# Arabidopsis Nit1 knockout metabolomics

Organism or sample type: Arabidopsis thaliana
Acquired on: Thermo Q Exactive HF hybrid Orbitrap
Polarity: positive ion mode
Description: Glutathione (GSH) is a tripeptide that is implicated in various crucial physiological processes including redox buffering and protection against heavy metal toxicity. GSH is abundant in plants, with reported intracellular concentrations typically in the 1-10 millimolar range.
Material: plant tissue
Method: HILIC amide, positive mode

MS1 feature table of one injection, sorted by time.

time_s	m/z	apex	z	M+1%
280	147.077	1.0e6	-	-
280	210.061	1.9e6	-	-
280	145.050	1.1e6	-	-
281	88.076	3.4e6	1	6
281	99.044	3.1e6	1	6
281	118.123	1.5e6	-	-
281	237.097	1.2e6	1	17
281	299.053	1.2e6	-	-
281	503.322	9.9e5	-	-
281	283.079	8.1e5	-	-
282	540.245	2.3e6	1	25
282	92.037	1.7e6	-	-
282	186.149	1.2e6	-	-
282	103.058	1.1e6	-	-
282	114.066	1.1e6	-	-
282	219.102	9.2e5	-	-
282	102.128	6.5e6	-	-
282	111.055	1.5e6	-	-
282	304.206	1.0e6	-	-
282	295.085	8.1e5	-	-
283	116.079	1.2e6	-	-
283	124.087	9.6e5	-	-
283	118.082	5.2e6	-	-
284	102.128	5.4e6	-	-
284	464.280	1.7e6	1	28
284	465.264	1.1e6	-	-
284	99.044	3.4e6	-	-
284	348.202	2.6e6	1	21
284	377.175	2.0e6	-	-
284	278.124	1.8e6	-	-
284	436.123	1.5e6	-	-
284	487.212	1.4e6	-	-
284	378.177	1.1e6	-	-
284	308.132	1.0e6	-	-
284	306.101	2.1e6	-	-
286	293.099	4.8e6	1	11
286	138.128	3.1e6	-	-
286	224.092	2.8e6	1	14
286	218.103	2.5e6	-	-
286	478.124	2.1e6	-	-
286	137.046	1.9e6	1	8
286	361.197	1.8e6	1	17
286	286.129	1.1e6	-	-
286	399.217	1.0e6	1	20
286	318.155	9.3e5	1	20
287	142.086	2.6e6	1	11
287	267.098	2.4e6	-	-
287	366.213	2.2e6	1	15
287	121.086	4.5e6	1	6
287	103.058	3.0e6	1	4
287	343.296	2.4e6	1	21
287	101.116	1.7e6	-	-
287	352.161	1.1e6	1	22
287	200.092	1.1e6	-	-
288	83.086	9.0e5	-	-
288	83.060	8.9e5	-	-
289	382.244	5.3e6	1	20
289	121.086	3.6e6	-	-
289	328.197	1.6e6	-	-
289	321.095	6.7e6	1	12
289	305.121	6.1e6	1	12
289	111.092	1.0e6	-	-
289	327.176	9.1e5	1	13
290	379.096	8.5e5	1	19
290	102.128	6.7e6	1	8
290	392.075	2.2e6	-	-
290	156.113	2.0e6	1	10
290	192.066	1.5e6	-	-
290	350.145	1.3e6	-	-
290	171.065	1.2e6	-	-
290	371.074	1.2e6	1	16
290	318.301	8.3e5	-	-
291	409.147	3.2e6	1	16
291	305.100	1.7e6	-	-
291	376.101	1.0e6	-	-
291	207.105	8.8e5	-	-
291	284.171	2.0e6	-	-
291	289.126	1.5e6	-	-
291	267.144	1.5e6	-	-
292	60.081	2.3e6	-	-
292	354.176	1.1e6	-	-
293	355.118	1.1e6	-	-
293	591.148	1.1e6	-	-
293	104.685	1.0e6	-	-
294	270.202	6.7e6	-	-
294	102.821	4.7e6	-	-
294	105.418	4.2e6	-	-
294	373.128	3.4e6	1	15
294	570.218	2.4e6	-	-
294	104.399	6.5e6	-	-
294	103.815	6.5e6	-	-
294	416.442	3.2e6	-	-
294	103.220	1.3e6	-	-
294	103.533	1.0e6	-	-
295	243.184	5.1e6	-	-
295	104.400	3.4e6	-	-
295	60.081	3.2e6	-	-
295	720.554	2.0e6	-	-
295	416.423	3.0e6	-	-
295	371.145	2.2e6	-	-
296	245.180	1.6e6	-	-
296	104.115	5.6e6	-	-
296	103.816	4.0e6	-	-
297	104.125	5.1e6	-	-
297	433.113	3.3e6	-	-
297	108.132	2.2e6	-	-
297	141.066	1.8e6	-	-
297	416.433	5.9e6	-	-
297	104.120	2.6e6	-	-
297	176.110	2.3e6	-	-
299	204.088	1.3e6	-	-
299	153.128	1.1e6	-	-
300	124.112	1.6e6	-	-
300	481.134	1.4e6	-	-
300	103.815	4.9e6	-	-
300	104.400	4.9e6	-	-
300	105.416	4.6e6	-	-
300	102.822	4.6e6	-	-
300	177.066	2.3e6	-	-
301	138.128	5.6e6	-	-
301	218.103	3.8e6	-	-
301	478.124	3.6e6	-	-
301	436.123	1.3e6	-	-
301	92.037	1.2e6	-	-
301	104.685	9.7e5	-	-
302	103.816	3.9e6	-	-
302	158.081	5.9e6	-	-
302	104.089	4.1e6	-	-
302	526.192	1.4e6	-	-
302	314.181	1.0e6	-	-
303	570.218	2.0e6	-	-
303	355.118	1.2e6	-	-
303	373.128	3.3e6	-	-
304	393.135	4.8e6	1	16
304	377.161	3.0e6	1	10
304	474.234	1.5e6	-	-
304	600.229	1.1e6	1	18
304	129.102	8.9e5	-	-
304	112.076	4.1e6	-	-
304	399.216	3.5e6	1	18
304	175.115	2.8e6	-	-
304	400.236	1.7e6	-	-
304	357.174	1.4e6	-	-
304	413.232	1.0e6	-	-
304	661.243	9.1e5	-	-
305	209.140	1.1e6	-	-
305	105.418	9.6e5	-	-
305	216.086	5.2e6	1	17
305	85.076	2.3e6	-	-
305	141.000	2.0e6	-	-
305	194.154	1.5e6	-	-
305	130.159	1.3e6	-	-
305	130.065	5.2e6	-	-
305	105.114	1.1e6	-	-
306	163.133	2.2e6	-	-
306	364.172	6.4e6	1	15
306	321.138	4.4e6	-	-
306	433.113	4.2e6	1	18
306	516.180	2.7e6	1	27
306	85.076	2.4e6	-	-
306	449.192	1.4e6	1	25
306	124.087	1.2e6	-	-
306	501.263	1.1e6	-	-
306	639.261	8.3e5	-	-
306	154.072	8.1e5	-	-
307	70.065	4.8e6	-	-
307	116.071	4.3e6	-	-
307	176.111	3.4e6	1	4
307	378.187	3.1e6	1	14
307	159.078	8.1e5	-	-
307	111.092	1.3e6	-	-
308	70.065	5.1e6	1	5
308	140.071	4.2e6	1	9
308	196.046	3.4e6	-	-
308	146.980	1.7e6	-	-
308	61.040	1.0e6	-	-
308	291.182	1.5e6	-	-
309	124.112	2.3e6	-	-
309	481.135	2.1e6	1	16
309	204.088	1.8e6	-	-
309	464.108	1.3e6	1	23
309	249.116	9.4e5	1	12
310	104.104	1.8e6	-	-
310	72.081	1.3e6	-	-
310	214.080	1.1e6	-	-
310	353.171	9.5e5	1	30
310	214.102	8.4e5	-	-
311	293.117	4.0e6	1	11
311	302.124	3.7e6	-	-
311	131.069	1.9e6	-	-
311	301.140	1.5e6	1	14
311	437.078	1.1e6	1	22
311	144.982	3.4e6	-	-
311	212.113	1.2e6	-	-
312	326.124	1.4e6	1	16
312	506.166	2.1e6	1	27
313	191.143	2.2e6	1	13
313	284.134	1.5e6	1	15
313	133.101	1.2e6	-	-
313	457.207	2.2e6	1	23
